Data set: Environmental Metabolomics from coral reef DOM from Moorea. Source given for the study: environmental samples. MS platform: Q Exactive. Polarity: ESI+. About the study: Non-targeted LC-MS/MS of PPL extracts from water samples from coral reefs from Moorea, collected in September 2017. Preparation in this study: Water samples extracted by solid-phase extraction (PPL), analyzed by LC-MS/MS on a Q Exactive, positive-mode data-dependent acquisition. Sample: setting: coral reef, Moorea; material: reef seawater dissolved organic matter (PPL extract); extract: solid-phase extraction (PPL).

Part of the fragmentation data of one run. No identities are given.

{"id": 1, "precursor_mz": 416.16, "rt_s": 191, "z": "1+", "peak_mz": [399.127, 381.164, 381.118, 363.146, 363.108, 353.124, 345.129, 345.099, 335.150, 335.113, 321.097, 317.139, 317.103, 307.118, 303.087, 299.128, 299.093, 293.103, 291.123, 289.107, 275.092, 273.113, 271.097, 257.118, 257.082, 255.102, 247.097, 243.103, 231.102, 229.123, 227.108, 215.107, 213.093, 203.107, 201.092, 173.097], "height": [44, 27, 100, 34, 74, 51, 24, 33, 20, 70, 26, 31, 57, 23, 21, 19, 18, 19, 16, 39, 23, 16, 32, 16, 17, 16, 21, 19, 25, 20, 21, 18, 18, 16, 17, 16]}

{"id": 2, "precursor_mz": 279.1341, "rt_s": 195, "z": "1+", "peak_mz": [279.135, 261.124, 247.108, 233.131, 147.092, 129.074, 128.071], "height": [21, 5, 4, 2, 100, 13, 14]}

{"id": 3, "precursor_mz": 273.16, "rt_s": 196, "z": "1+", "peak_mz": [273.160, 255.150, 255.109, 245.130, 240.126, 239.119, 231.114, 228.102, 227.120, 226.111, 225.103, 214.087, 200.108, 190.087, 186.091, 165.067, 162.092, 111.044], "height": [100, 99, 4, 3, 54, 2, 4, 9, 11, 44, 4, 4, 5, 3, 3, 5, 3, 2]}

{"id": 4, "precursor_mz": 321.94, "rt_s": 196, "peak_mz": [321.939, 305.151, 305.113, 304.193, 304.156, 304.121, 304.083, 290.105, 286.145, 276.160, 276.124, 262.109, 258.149, 258.113, 230.154, 90.018, 88.022], "height": [100, 2, 2, 2, 8, 5, 2, 2, 2, 5, 5, 2, 3, 2, 7, 3, 76]}

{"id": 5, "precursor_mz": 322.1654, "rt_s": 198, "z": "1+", "peak_mz": [322.166, 304.192, 304.155, 304.119, 290.104, 276.160, 276.124, 258.149, 244.096, 232.134, 230.154, 189.103, 138.128, 90.018, 88.022], "height": [100, 1, 4, 3, 1, 4, 3, 2, 2, 1, 4, 1, 1, 3, 48]}

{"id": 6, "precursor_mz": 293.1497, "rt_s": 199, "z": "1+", "peak_mz": [293.151, 276.122, 275.139, 275.104, 261.124, 257.130, 249.161, 248.129, 247.147, 247.108, 244.097, 243.113, 233.130, 232.134, 231.150, 230.118, 228.090, 227.118, 188.108, 187.112, 173.096, 161.108, 159.117, 159.081, 158.061, 157.101, 152.071, 145.102, 138.092, 131.086, 124.076, 119.086, 110.061, 99.044, 95.049, 85.028], "height": [100, 3, 17, 3, 5, 5, 2, 4, 3, 1, 3, 4, 2, 2, 1, 2, 1, 2, 2, 2, 2, 3, 2, 1, 2, 1, 1, 2, 2, 1, 2, 1, 1, 2, 1, 2]}

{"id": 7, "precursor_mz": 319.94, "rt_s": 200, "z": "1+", "peak_mz": [319.941, 302.175, 302.141, 285.096, 220.134, 176.144, 170.081, 88.022], "height": [100, 3, 3, 2, 2, 3, 2, 73]}

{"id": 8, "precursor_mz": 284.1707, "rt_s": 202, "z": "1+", "peak_mz": [267.144, 207.123, 161.081, 133.086, 131.070, 121.086, 117.055, 89.060, 87.044], "height": [21, 3, 6, 17, 2, 2, 100, 18, 3]}

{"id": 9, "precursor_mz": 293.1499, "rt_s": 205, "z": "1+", "peak_mz": [293.150, 276.123, 275.139, 261.124, 260.116, 258.113, 257.130, 248.127, 247.145, 234.113, 233.130, 230.118, 229.135, 162.092, 159.117, 150.092, 138.092, 138.055], "height": [100, 7, 73, 4, 2, 5, 3, 2, 8, 2, 6, 2, 7, 2, 2, 3, 2, 2]}

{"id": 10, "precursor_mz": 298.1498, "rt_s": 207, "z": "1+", "peak_mz": [281.123, 235.118, 223.118, 161.081, 117.055, 103.076, 103.039], "height": [4, 4, 8, 5, 100, 18, 16]}

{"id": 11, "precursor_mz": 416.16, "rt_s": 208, "peak_mz": [399.128, 381.156, 381.116, 363.145, 363.108, 353.124, 345.134, 345.097, 339.108, 335.150, 335.113, 321.097, 319.119, 317.138, 317.102, 307.118, 303.086, 299.129, 299.091, 289.107, 285.112, 275.092, 273.112, 271.098, 261.112, 257.117, 247.097, 245.118, 243.103, 231.102, 229.086, 227.107, 219.101, 201.091, 185.096, 161.097], "height": [37, 22, 100, 46, 75, 42, 34, 33, 16, 26, 74, 16, 16, 36, 51, 30, 22, 23, 18, 35, 16, 21, 21, 20, 19, 17, 19, 19, 21, 16, 17, 15, 17, 16, 17, 16]}

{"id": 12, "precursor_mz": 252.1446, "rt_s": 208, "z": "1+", "peak_mz": [235.117, 234.186, 234.148, 234.113, 234.077, 220.132, 220.097, 217.108, 206.118, 206.082, 199.097, 193.098, 190.086, 185.081, 173.081, 167.082, 157.050, 155.070, 151.087, 147.065, 143.071, 129.055, 127.076, 125.071, 123.100, 117.055, 111.044, 107.071, 106.073, 105.070, 101.060, 89.060, 85.065, 83.049], "height": [8, 3, 5, 10, 6, 5, 3, 100, 6, 3, 6, 3, 4, 5, 85, 3, 3, 40, 11, 8, 3, 18, 2, 5, 4, 3, 38, 5, 6, 4, 19, 6, 2, 5]}

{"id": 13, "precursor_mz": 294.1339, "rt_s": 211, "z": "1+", "peak_mz": [294.134, 276.123, 258.112, 248.128, 230.118, 202.123], "height": [57, 100, 3, 11, 20, 3]}

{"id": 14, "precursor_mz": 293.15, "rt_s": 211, "peak_mz": [293.150, 276.123, 275.139, 261.124, 260.116, 257.130, 249.160, 248.129, 247.145, 247.105, 233.132, 231.150, 229.136, 173.095, 159.117, 145.101, 124.076], "height": [100, 3, 63, 4, 1, 3, 2, 3, 14, 1, 2, 2, 5, 1, 2, 1, 2]}

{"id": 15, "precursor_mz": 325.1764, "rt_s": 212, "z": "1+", "peak_mz": [325.177, 310.152, 308.113, 307.165, 307.128, 293.150, 293.113, 290.103, 289.155, 289.113, 280.118, 279.133, 266.163, 265.119, 263.176, 262.107, 261.117, 251.140, 243.102, 219.102, 201.091, 191.106, 189.091, 179.118, 177.091, 173.096, 161.096, 159.081, 157.101, 145.101, 138.092, 131.086, 124.076, 119.086, 105.070, 101.042], "height": [100, 9, 5, 10, 11, 3, 9, 2, 8, 3, 3, 4, 12, 2, 16, 3, 3, 14, 3, 2, 3, 2, 2, 21, 2, 3, 3, 3, 2, 3, 3, 2, 11, 2, 2, 3]}

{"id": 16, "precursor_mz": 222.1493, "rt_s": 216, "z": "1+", "peak_mz": [222.149, 208.097, 205.122, 204.139, 204.102, 204.064, 194.154, 194.118, 190.087, 187.097, 179.107, 177.075, 176.144, 176.107, 176.070, 172.088, 163.076, 162.091, 161.096, 152.070, 150.092, 148.076, 137.096, 129.055, 122.097, 111.044, 110.097, 108.081, 106.065, 105.070, 101.060, 99.044, 96.081, 91.054, 80.050, 79.055], "height": [100, 2, 2, 30, 6, 2, 4, 10, 2, 4, 8, 4, 8, 5, 2, 2, 2, 1, 2, 1, 20, 2, 1, 2, 5, 2, 2, 10, 3, 2, 2, 7, 1, 1, 2, 2]}

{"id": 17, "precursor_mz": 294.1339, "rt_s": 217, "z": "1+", "peak_mz": [294.134, 276.195, 276.155, 276.123, 262.105, 262.072, 259.156, 258.113, 250.144, 249.130, 248.166, 248.128, 248.093, 247.084, 241.144, 232.134, 230.118, 223.133, 216.102, 205.122, 202.123, 188.107, 174.092, 165.115, 155.107, 152.071, 143.070, 137.096, 125.060, 113.060, 109.101, 87.044], "height": [100, 2, 3, 91, 4, 2, 7, 3, 3, 2, 2, 10, 4, 4, 20, 3, 14, 3, 3, 2, 3, 3, 2, 3, 37, 2, 2, 5, 3, 2, 6, 14]}

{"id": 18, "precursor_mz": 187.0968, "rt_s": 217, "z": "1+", "peak_mz": [187.097, 169.087, 169.007, 159.081, 155.071, 151.112, 147.066, 141.091, 141.055, 137.060, 131.086, 129.055, 127.076, 127.039, 123.117, 123.081, 113.024, 111.081, 111.044, 109.102, 109.065, 107.086, 101.060, 99.081, 99.044, 97.065, 95.086, 95.049, 93.070, 88.022, 87.044, 85.065, 85.029, 83.086, 83.049, 81.070], "height": [71, 48, 20, 8, 10, 8, 14, 69, 8, 9, 10, 50, 38, 15, 13, 57, 14, 8, 100, 8, 30, 10, 86, 27, 9, 9, 61, 11, 15, 51, 8, 23, 8, 14, 44, 37]}

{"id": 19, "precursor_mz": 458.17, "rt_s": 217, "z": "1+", "peak_mz": [447.347, 441.138, 440.154, 423.126, 405.158, 405.114, 395.135, 391.103, 387.151, 387.103, 381.118, 377.123, 363.108, 359.151, 359.113, 349.129, 345.098, 341.103, 335.113, 331.119, 331.081, 317.103, 315.124, 313.108, 303.123, 299.129, 289.107, 287.129, 285.112, 273.112, 271.097, 257.118, 255.103, 243.103, 241.123, 175.076], "height": [27, 35, 17, 100, 30, 73, 44, 20, 29, 30, 17, 73, 28, 25, 50, 23, 25, 22, 17, 25, 19, 25, 21, 23, 17, 17, 19, 19, 23, 17, 28, 17, 17, 20, 17, 17]}

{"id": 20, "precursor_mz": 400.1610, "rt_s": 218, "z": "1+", "peak_mz": [400.157, 383.134, 365.162, 365.124, 365.086, 351.113, 347.150, 347.113, 337.129, 329.139, 329.102, 323.114, 319.155, 319.118, 305.102, 301.144, 301.107, 291.123, 287.092, 277.108, 275.128, 273.113, 259.096, 257.117, 255.103, 245.117, 241.086, 231.102, 229.123, 227.107, 215.107, 213.092, 189.091, 173.096, 171.117, 157.101], "height": [31, 53, 23, 100, 14, 12, 30, 65, 48, 21, 28, 16, 16, 64, 24, 20, 36, 19, 15, 13, 18, 30, 22, 13, 18, 18, 14, 19, 17, 12, 17, 13, 15, 12, 12, 14]}

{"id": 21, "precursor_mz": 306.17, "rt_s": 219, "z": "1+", "peak_mz": [306.170, 289.157, 289.123, 288.195, 288.160, 288.125, 288.090, 274.144, 274.111, 273.137, 270.150, 262.181, 260.166, 260.131, 256.134, 253.107, 246.114, 228.139, 228.103, 218.119, 214.088, 210.129, 205.086, 200.144, 191.071, 183.065, 177.091, 173.060, 143.086, 139.039, 119.086, 111.044, 109.065, 96.081, 93.070, 86.061], "height": [100, 1, 1, 1, 16, 2, 1, 17, 1, 1, 1, 3, 5, 1, 10, 1, 1, 7, 1, 1, 2, 1, 3, 1, 2, 5, 1, 2, 1, 2, 1, 1, 2, 10, 1, 1]}

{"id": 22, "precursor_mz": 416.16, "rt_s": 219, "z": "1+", "peak_mz": [399.124, 381.157, 381.119, 363.146, 363.108, 353.124, 345.135, 345.097, 335.150, 335.113, 321.134, 321.097, 317.139, 317.102, 307.119, 303.087, 299.129, 299.092, 293.103, 289.144, 289.108, 275.092, 273.112, 271.098, 261.113, 257.118, 247.097, 243.101, 231.102, 229.123, 229.087, 217.087, 215.107, 201.092, 189.092, 173.096], "height": [43, 47, 100, 54, 79, 46, 41, 29, 41, 76, 19, 28, 37, 45, 25, 20, 25, 18, 18, 21, 37, 25, 19, 26, 27, 20, 24, 23, 27, 20, 21, 21, 20, 23, 20, 19]}

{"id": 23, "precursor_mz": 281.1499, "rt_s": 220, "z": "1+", "peak_mz": [281.150, 264.123, 264.088, 263.176, 263.140, 263.101, 253.155, 249.124, 246.112, 236.128, 235.145, 222.113, 221.132, 217.121, 217.085, 208.134, 203.104, 192.103, 190.123, 189.091, 181.098, 175.111, 175.075, 164.107, 161.096, 152.071, 147.081, 135.081, 127.076, 124.076, 122.060, 119.086, 107.086, 97.065, 96.081, 87.044], "height": [100, 6, 4, 3, 9, 4, 8, 17, 3, 6, 4, 3, 6, 4, 3, 9, 3, 6, 5, 4, 4, 4, 4, 4, 4, 4, 4, 3, 5, 14, 6, 4, 3, 3, 8, 17]}

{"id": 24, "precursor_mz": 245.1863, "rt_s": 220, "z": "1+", "peak_mz": [227.091, 199.181, 199.112, 181.086, 171.117, 167.071, 163.076, 157.102, 135.081, 132.102, 129.055, 125.096, 123.081, 121.065, 111.044, 109.065, 107.086, 102.055, 101.060, 97.065, 95.086, 95.049, 93.070, 86.097, 83.050, 79.055], "height": [3, 3, 2, 4, 3, 4, 2, 3, 5, 5, 3, 3, 4, 3, 6, 3, 3, 22, 2, 2, 3, 3, 3, 100, 3, 2]}

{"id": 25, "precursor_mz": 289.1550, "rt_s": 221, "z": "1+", "peak_mz": [289.158, 257.129, 242.105, 229.134, 214.110, 183.066], "height": [40, 100, 3, 10, 3, 2]}

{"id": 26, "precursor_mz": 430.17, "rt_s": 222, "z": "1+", "peak_mz": [413.146, 395.135, 395.097, 381.118, 377.124, 367.140, 359.151, 359.113, 349.166, 349.129, 349.092, 335.113, 331.118, 321.134, 317.103, 313.107, 303.123, 299.091, 289.108, 287.128, 285.113, 275.128, 275.092, 273.112, 271.097, 259.096, 257.118, 257.082, 243.102, 231.102, 229.122, 229.087, 227.108, 217.087, 215.107, 199.111], "height": [40, 100, 17, 18, 90, 53, 18, 43, 20, 57, 19, 28, 60, 21, 24, 28, 43, 19, 32, 22, 30, 18, 17, 19, 24, 19, 21, 17, 24, 17, 19, 19, 19, 18, 20, 18]}

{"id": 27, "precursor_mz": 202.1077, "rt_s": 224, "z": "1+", "peak_mz": [202.107, 184.076, 170.081, 160.097, 156.066, 143.071, 142.087, 142.050, 128.071, 114.055, 100.076, 100.039, 96.045], "height": [9, 2, 27, 65, 10, 2, 100, 5, 27, 15, 12, 19, 13]}

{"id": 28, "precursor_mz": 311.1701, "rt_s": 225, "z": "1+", "peak_mz": [177.113, 161.081, 133.086, 117.055, 103.039, 89.060, 87.044], "height": [2, 5, 12, 100, 2, 27, 3]}

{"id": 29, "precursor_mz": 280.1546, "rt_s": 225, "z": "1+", "peak_mz": [280.155, 262.145, 262.109, 248.128, 248.091, 234.187, 234.111, 221.081, 144.102, 91.054, 85.029], "height": [63, 7, 4, 5, 3, 2, 2, 11, 4, 8, 100]}

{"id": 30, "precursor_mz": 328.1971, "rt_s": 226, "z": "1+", "peak_mz": [311.170, 177.113, 161.081, 133.086, 117.055, 89.060, 87.044], "height": [14, 5, 7, 16, 100, 26, 2]}

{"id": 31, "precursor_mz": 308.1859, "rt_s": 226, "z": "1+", "peak_mz": [308.186, 291.138, 290.175, 290.141, 290.104, 276.123, 276.088, 273.133, 272.129, 264.196, 263.140, 262.181, 262.146, 262.106, 258.113, 248.093, 244.170, 244.134, 244.099, 234.113, 230.118, 208.098, 185.081, 154.087, 151.096, 143.070, 141.055, 138.091, 128.071, 121.101, 113.060, 109.065, 99.044, 95.049, 93.070, 81.070], "height": [100, 2, 4, 4, 3, 2, 1, 2, 2, 29, 1, 2, 2, 2, 1, 1, 1, 1, 1, 1, 2, 2, 4, 16, 2, 1, 10, 2, 2, 1, 2, 1, 9, 1, 2, 2]}

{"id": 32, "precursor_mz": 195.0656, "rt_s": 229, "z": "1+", "peak_mz": [195.065, 177.103, 177.090, 177.055, 167.118, 167.071, 163.039, 153.091, 153.055, 150.092, 149.096, 149.060, 139.076, 138.067, 137.060, 135.117, 135.081, 135.044, 133.086, 131.086, 125.060, 123.081, 123.044, 121.101, 121.065, 109.065, 107.086, 107.049, 105.070, 95.086, 95.049, 93.070, 91.055, 89.060, 83.050, 79.055], "height": [86, 7, 17, 9, 4, 17, 6, 12, 5, 6, 28, 13, 7, 7, 6, 7, 30, 14, 4, 9, 7, 3, 100, 11, 20, 6, 23, 8, 8, 6, 11, 15, 6, 20, 5, 9]}

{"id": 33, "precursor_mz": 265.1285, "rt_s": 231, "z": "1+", "peak_mz": [233.103, 159.066, 145.050, 133.086, 115.039, 99.044, 89.060, 87.044], "height": [8, 100, 6, 12, 49, 55, 13, 7]}

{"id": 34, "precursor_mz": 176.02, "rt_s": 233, "peak_mz": [176.020, 88.022], "height": [11, 100]}

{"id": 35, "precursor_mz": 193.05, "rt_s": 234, "peak_mz": [176.020, 147.081, 122.009, 119.086, 88.022], "height": [19, 2, 67, 2, 100]}

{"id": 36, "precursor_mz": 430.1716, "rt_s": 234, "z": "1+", "peak_mz": [413.145, 395.134, 377.167, 377.124, 367.140, 363.106, 359.150, 359.113, 349.129, 349.092, 345.098, 335.113, 331.154, 331.118, 321.132, 317.102, 307.118, 303.123, 289.107, 285.113, 271.097, 261.112, 257.117, 247.096, 243.102, 205.107, 173.082, 141.055, 133.086, 131.071, 119.071, 113.060, 99.044, 95.049, 89.060, 87.044], "height": [38, 100, 28, 61, 39, 22, 20, 34, 67, 18, 18, 33, 23, 48, 20, 31, 18, 38, 31, 24, 25, 19, 25, 18, 23, 97, 20, 93, 18, 21, 66, 27, 18, 17, 35, 20]}

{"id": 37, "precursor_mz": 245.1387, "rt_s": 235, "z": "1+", "peak_mz": [157.086, 113.060, 99.044, 85.065], "height": [40, 2, 100, 4]}

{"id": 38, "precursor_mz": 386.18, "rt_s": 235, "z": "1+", "peak_mz": [369.156, 369.118, 368.130, 351.145, 351.108, 333.134, 333.097, 323.150, 323.113, 315.123, 309.098, 305.138, 305.102, 291.123, 291.087, 287.128, 287.092, 277.107, 273.113, 269.117, 263.091, 261.113, 259.134, 259.097, 245.118, 243.102, 241.123, 231.101, 227.107, 217.122, 217.087, 215.107, 213.091, 203.107, 201.091, 173.096], "height": [60, 48, 20, 99, 100, 92, 50, 36, 60, 54, 21, 61, 57, 28, 22, 61, 32, 26, 24, 20, 24, 20, 24, 32, 23, 23, 27, 21, 22, 22, 26, 22, 20, 21, 21, 22]}

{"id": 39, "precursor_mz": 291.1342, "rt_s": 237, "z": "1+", "peak_mz": [291.134, 274.107, 273.124, 259.144, 247.145, 246.113, 245.129, 230.121, 229.135, 228.102, 217.099, 215.119, 212.108, 202.123, 200.107, 184.112, 162.091, 159.117, 146.060, 136.076, 124.076, 122.060], "height": [76, 15, 35, 5, 6, 12, 100, 5, 3, 7, 5, 3, 4, 4, 6, 2, 3, 2, 2, 4, 39, 2]}

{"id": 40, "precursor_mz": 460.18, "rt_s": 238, "peak_mz": [460.177, 447.347, 443.156, 425.148, 407.134, 397.154, 393.119, 389.122, 379.140, 375.108, 371.112, 365.122, 361.129, 361.090, 351.109, 347.113, 343.118, 337.128, 333.134, 333.097, 329.102, 319.119, 315.123, 301.107, 287.129, 287.092, 273.112, 269.117, 259.097, 255.102, 245.118, 245.081, 219.103, 217.087, 213.092, 179.071], "height": [21, 38, 33, 87, 100, 44, 38, 52, 76, 25, 22, 43, 67, 21, 21, 51, 35, 21, 32, 28, 30, 40, 37, 33, 27, 23, 28, 21, 24, 21, 25, 23, 27, 23, 28, 23]}
